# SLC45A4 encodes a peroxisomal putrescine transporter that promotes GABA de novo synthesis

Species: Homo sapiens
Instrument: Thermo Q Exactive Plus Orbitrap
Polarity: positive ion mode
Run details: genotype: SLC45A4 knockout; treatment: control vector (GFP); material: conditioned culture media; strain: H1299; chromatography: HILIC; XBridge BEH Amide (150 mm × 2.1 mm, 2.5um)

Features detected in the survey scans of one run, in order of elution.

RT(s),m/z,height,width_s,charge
371,541.951,2.2e5,8,-
371,82.027,1.9e5,10,-
371,333.955,1.7e5,9,-
371,924.935,1.6e5,2,-
371,850.442,1.5e5,1,-
371,871.950,1.4e5,4,-
371,123.003,1.3e5,8,-
371,313.235,1.3e5,6,-
371,427.991,1.2e5,6,-
371,826.481,2.0e5,3,-
371,720.015,1.8e5,3,-
371,862.913,1.1e5,2,-
371,695.967,2.2e5,6,2
371,727.437,2.1e5,7,-
371,568.995,2.1e5,3,-
371,674.944,1.9e5,7,-
371,351.210,1.9e5,4,-
371,845.024,1.8e5,5,-
371,809.440,1.7e5,7,2
371,266.892,1.7e5,14,-
371,528.479,1.5e5,7,-
371,739.418,1.1e5,4,-
372,787.959,2.3e5,6,-
372,867.480,2.1e5,3,-
372,212.004,1.7e5,10,-
372,543.942,1.6e5,2,-
372,493.014,1.5e5,10,-
372,604.955,1.4e5,4,-
372,303.018,1.2e5,2,-
372,951.965,1.2e5,4,-
372,420.994,1.2e5,4,-
372,500.972,1.0e5,4,-
372,624.955,8.9e4,3,-
372,574.911,2.3e5,10,-
372,189.970,2.0e5,12,-
372,650.996,1.8e5,3,-
372,435.988,1.7e5,7,-
372,801.932,1.5e5,4,-
372,993.008,1.5e5,2,-
372,745.614,1.1e5,7,-
372,432.719,1.1e5,4,-
372,732.999,1.0e5,3,-
372,569.969,2.3e5,7,-
372,436.013,2.2e5,7,-
372,832.900,2.1e5,8,-
372,789.949,2.1e5,6,-
372,960.965,2.1e5,4,-
372,448.979,1.9e5,9,-
372,504.888,1.4e5,6,-
372,104.009,1.4e5,5,-
372,874.894,1.1e5,2,-
372,637.925,9.9e4,3,-
373,907.981,2.1e5,5,-
373,350.793,2.0e5,5,-
373,609.994,1.9e5,6,-
373,520.483,1.6e5,5,-
373,386.077,1.4e5,4,-
373,584.977,1.3e5,2,-
373,356.913,9.1e4,2,-
373,446.956,2.3e5,14,-
373,656.913,2.3e5,8,-
373,256.987,2.1e5,9,-
373,528.963,2.0e5,7,-
373,284.994,1.9e5,10,-
373,321.950,1.9e5,15,-
373,543.999,1.6e5,9,-
373,246.951,1.5e5,9,-
373,682.972,1.3e5,8,-
373,162.951,1.1e5,3,-
373,996.905,9.8e4,2,-
373,838.461,1.9e5,2,-
373,773.499,1.7e5,3,-
373,672.997,1.7e5,9,-
373,742.966,1.4e5,2,-
373,791.897,1.3e5,3,-
373,955.905,1.3e5,2,-
373,322.970,1.2e5,9,-
373,780.418,1.1e5,2,-
374,750.896,2.3e5,3,-
374,602.948,2.3e5,11,-
374,135.003,2.2e5,14,-
374,271.981,2.2e5,9,-
374,539.956,2.2e5,2,-
374,351.213,2.0e5,4,-
374,739.906,1.9e5,2,-
374,252.981,1.8e5,10,-
374,377.946,1.5e5,9,-
374,872.918,1.5e5,10,-
374,520.920,1.4e5,2,-
374,348.895,1.4e5,10,-
374,850.441,1.4e5,2,-
374,385.210,1.3e5,5,-
374,563.432,1.3e5,4,-
374,285.142,1.2e5,12,-
374,698.907,1.1e5,3,-
374,648.892,1.0e5,2,-
374,952.941,2.3e5,7,-
374,130.958,2.2e5,14,-
374,169.980,1.5e5,7,-
374,582.274,1.3e5,3,-
374,433.293,1.1e5,2,-
374,222.071,2.0e5,8,-
374,437.236,1.8e5,10,-
374,608.936,1.3e5,4,-
374,225.205,1.0e5,2,-
374,649.964,9.9e4,2,-
374,554.999,9.7e4,3,-
374,329.168,9.6e4,3,-
374,461.995,2.3e5,9,-
374,870.939,2.3e5,9,-
374,482.906,2.2e5,8,-
374,268.854,2.2e5,2,-
374,633.942,1.9e5,2,-
374,189.073,1.6e5,5,-
374,532.952,1.4e5,5,-
374,304.008,1.2e5,7,-
375,615.912,2.3e5,5,-
375,564.910,2.1e5,7,-
375,289.126,1.4e5,23,-
375,198.951,1.1e5,13,-
375,449.000,9.0e4,3,-
375,790.915,1.4e5,5,-
375,534.899,1.3e5,2,-
375,481.916,1.3e5,3,-
375,317.209,1.2e5,7,-
375,602.923,9.5e4,3,-
375,162.951,9.2e4,4,-
375,366.996,6.9e4,3,-
375,708.912,1.8e5,7,-
375,156.042,1.6e5,3,-
375,259.115,1.2e5,9,-
375,191.115,1.2e5,6,-
375,363.961,1.1e5,8,-
375,954.919,1.1e5,4,-
375,263.985,9.3e4,12,-
376,148.023,1.4e5,12,-
376,244.910,1.3e5,7,-
376,586.891,1.6e5,5,-
376,628.888,1.6e5,11,-
376,286.126,1.3e5,7,-
376,336.963,1.0e5,3,-
376,243.120,9.6e4,6,-
376,308.933,9.6e4,3,-
376,147.998,2.1e5,16,-
376,422.885,1.5e5,8,-
376,730.894,1.1e5,4,-
376,345.988,1.1e5,6,-
376,399.178,1.1e5,2,-
376,648.891,1.0e5,3,-
376,874.895,8.4e4,3,-
377,242.100,1.5e5,6,-
377,187.045,9.4e4,3,-
377,177.135,1.9e5,6,-
377,177.038,1.4e5,4,-
377,405.186,7.5e4,3,-
377,620.884,7.2e4,8,-
377,337.967,2.2e5,17,-
377,269.135,2.1e5,2,-
377,233.100,1.8e5,6,-
377,419.970,1.5e5,9,-
377,356.913,1.5e5,6,-
377,599.854,1.4e5,9,-
377,519.969,1.3e5,5,-
377,197.090,1.2e5,7,-
377,262.113,1.1e5,5,-
377,419.275,9.6e4,2,-
377,450.949,7.9e4,4,-
377,306.884,7.5e4,5,-
378,218.108,2.2e5,15,-
378,186.916,2.1e5,4,-
378,438.917,1.8e5,13,-
378,172.058,1.6e5,6,-
378,546.886,1.5e5,8,-
378,268.862,1.4e5,3,-
378,245.136,1.2e5,7,-
378,197.122,6.2e4,2,-
378,104.108,1.4e5,40,-
378,217.973,6.4e4,14,-
378,284.947,1.1e5,6,-
378,128.907,7.8e4,3,-
378,299.968,5.7e4,3,-
378,281.957,1.1e5,8,-
378,129.000,8.1e4,3,-
378,377.215,7.5e4,8,-
378,377.178,7.5e4,7,-
378,315.178,7.3e4,7,-
378,127.087,6.6e4,3,-
378,403.953,4.9e4,2,-
379,241.116,1.9e5,7,-
379,212.936,1.6e5,9,-
379,209.261,1.5e5,23,-
379,313.235,1.1e5,7,-
379,316.934,8.5e4,4,-
379,303.141,8.4e4,7,-
379,366.950,8.3e4,2,-
379,608.886,7.6e4,6,-
379,654.829,6.7e4,4,-
379,440.922,6.4e4,4,-
379,269.209,6.3e4,9,-
379,333.188,6.2e4,12,-
379,205.058,5.0e4,3,-
379,504.928,4.8e4,2,-
379,462.904,2.3e5,9,-
379,155.964,2.0e5,30,-
379,274.936,1.9e5,9,-
379,302.974,1.7e5,13,-
379,484.885,1.2e5,6,-
379,237.967,1.2e5,13,-
379,289.162,8.9e4,11,-
379,187.094,7.4e4,7,-
379,231.120,6.3e4,3,-
379,442.901,4.9e4,4,-
379,144.928,1.5e5,22,-
379,229.962,8.2e4,15,-
379,199.094,5.6e4,4,-
380,139.123,1.7e5,38,-
380,186.912,1.6e5,4,-
380,239.947,9.6e4,15,-
380,157.084,9.3e4,12,-
380,208.939,6.1e4,6,-
380,263.997,5.6e4,22,-
380,526.884,1.7e5,8,-
380,402.883,1.7e5,7,-
380,215.978,1.5e5,12,-
380,548.865,1.0e5,7,-
380,632.847,9.1e4,5,-
380,570.847,8.3e4,6,-
380,248.170,6.5e4,12,-
380,424.865,6.4e4,6,-
380,319.895,5.6e4,10,-
380,716.828,4.9e4,4,-
380,340.882,1.8e5,7,-
380,252.929,1.5e5,7,-
380,112.113,1.2e5,42,-
380,486.865,1.1e5,7,-
380,224.882,1.0e5,20,-
380,160.181,9.4e4,22,-
380,223.009,8.5e4,17,-
380,269.137,8.0e4,2,-
380,380.875,6.8e4,5,-
380,617.887,6.7e4,3,-
380,323.929,6.6e4,13,-
380,227.187,6.6e4,22,-
380,253.924,6.5e4,13,-
380,290.853,6.4e4,14,-
380,161.165,5.4e4,42,-
380,274.171,5.3e4,5,-
380,610.932,4.9e4,2,-
381,150.179,2.1e5,32,-
381,464.883,1.2e5,7,-
381,610.866,6.9e4,3,-
381,205.147,5.1e4,5,-
381,92.037,8.9e4,141,-
381,207.237,4.7e4,12,-
382,358.919,1.9e5,9,-
382,127.123,6.7e4,46,-
382,153.209,4.4e4,20,-
383,135.176,6.7e4,26,-
383,279.939,5.5e4,10,-
383,363.163,5.8e4,8,-
383,345.911,5.7e4,10,-
383,407.912,4.2e4,3,-
384,213.931,4.2e4,7,-
384,286.943,7.0e4,18,-
384,180.087,4.2e4,7,-
385,319.136,1.2e5,12,-
388,275.110,1.9e5,18,-
389,597.913,4.9e4,17,-
389,184.889,2.3e5,26,-
389,169.170,4.4e4,20,-
390,181.170,1.3e5,28,-
390,155.082,4.6e4,40,-
392,216.028,6.5e4,33,-
392,567.940,4.2e4,2,-
394,247.885,5.8e4,25,-
395,401.207,1.3e5,17,-
395,203.996,4.7e4,31,-
395,420.280,5.1e4,12,-
396,437.291,5.1e4,10,-
397,419.276,2.3e5,19,-
397,335.182,5.0e4,20,-
399,111.017,4.8e4,27,-
399,135.048,6.8e4,8,-
400,144.102,1.0e5,57,-
400,606.370,5.8e4,35,-
400,611.944,5.8e4,5,-
400,114.055,4.6e4,11,-
400,360.223,4.4e4,7,-
400,202.001,1.5e5,43,-
400,533.884,7.2e4,5,-
400,574.912,1.4e5,5,1
401,208.935,5.1e4,23,-
401,589.942,4.5e4,4,-
401,207.124,4.4e4,21,-
402,163.907,4.3e4,19,-
403,203.934,1.3e5,72,-
403,145.097,5.5e4,61,-
403,178.994,5.7e4,39,-
403,279.920,4.3e4,2,-
404,121.072,4.6e4,7,-
404,205.033,4.6e4,18,-
405,291.972,4.6e4,28,-
405,231.084,2.1e5,50,-
405,438.379,5.2e4,25,-
405,171.063,4.3e4,16,-
407,101.071,1.8e5,30,-
407,207.018,5.2e4,27,-
407,111.067,7.2e4,35,-
407,317.209,5.0e4,40,-
407,87.067,5.9e4,49,-
407,415.278,4.8e4,22,-
408,157.170,1.0e5,49,-
408,204.994,1.1e5,42,-
408,185.022,7.3e4,41,-
408,244.264,6.2e4,377,-
408,75.101,4.6e4,36,-
408,185.165,4.5e4,25,-
408,584.357,4.3e4,5,-
408,178.986,4.3e4,23,-
409,366.140,9.5e4,37,-
409,248.170,4.3e4,6,-
409,284.186,5.9e4,103,-
410,159.970,1.2e5,43,-
410,611.942,5.1e4,6,-
410,394.353,4.2e4,17,-
410,98.072,7.7e4,458,-
410,166.055,4.7e4,3,-
411,141.984,1.3e5,43,-
411,100.087,1.1e5,50,-
411,610.932,1.0e5,8,-
411,274.274,7.9e4,371,-
411,146.093,7.6e4,24,-
411,117.030,5.3e4,65,-
411,158.013,5.9e4,36,-
411,139.087,4.7e4,79,-
411,213.160,4.5e4,6,-
411,115.076,4.3e4,9,-
412,181.015,1.3e5,38,-
412,201.997,7.0e4,39,-
412,125.082,5.2e4,18,-
412,196.155,4.6e4,14,-
412,360.223,4.5e4,11,-
412,184.133,4.4e4,12,-
412,260.044,4.5e4,32,-
413,225.072,1.3e5,39,-
413,206.078,9.7e4,38,-
413,163.907,4.4e4,36,-
413,194.103,2.3e5,18,-
413,129.077,1.7e5,45,-
413,170.137,6.7e4,555,-
414,176.005,4.9e4,30,-
414,213.153,4.4e4,24,-
414,240.028,1.6e5,39,-
414,176.092,6.7e4,13,-
414,262.113,6.1e4,57,-
414,584.357,4.9e4,7,-
415,183.010,5.1e4,34,-
415,76.076,4.5e4,62,-
415,628.384,5.1e4,3,-
415,156.088,4.8e4,18,-
415,199.039,9.1e4,39,-
415,512.896,8.5e4,13,-
415,218.034,5.6e4,35,-
416,553.914,1.6e5,12,-
416,167.049,1.1e5,40,-
416,256.014,1.0e5,23,-
416,183.102,5.0e4,78,-
416,201.026,4.8e4,33,-
416,394.353,4.6e4,11,-
416,437.291,4.6e4,16,-
416,535.884,2.0e5,12,-
416,579.909,1.3e5,11,-
416,393.298,9.8e4,33,-
416,338.108,9.5e4,32,-
416,184.046,9.2e4,44,-
416,399.178,7.1e4,28,-
416,589.964,6.1e4,10,-
416,242.053,6.0e4,37,-
416,495.869,5.9e4,11,-
416,200.034,6.5e4,26,-
416,556.885,6.3e4,8,-
416,256.024,5.7e4,17,-
416,460.276,4.8e4,3,-
416,183.062,4.6e4,34,-
416,650.396,4.6e4,5,-
417,242.023,7.1e4,41,-
417,586.964,6.2e4,11,-
417,478.860,5.1e4,8,-
417,614.940,2.2e5,12,1
417,139.050,2.2e5,61,-
417,362.226,2.2e5,141,-
417,597.914,1.7e5,10,-
417,573.911,1.7e5,11,-
417,576.911,1.4e5,11,-
417,567.941,7.5e4,14,-
417,612.944,6.3e4,11,-
417,225.196,4.4e4,17,-
417,256.155,4.3e4,3,-
417,595.935,1.1e5,6,-
417,164.030,7.5e4,20,-
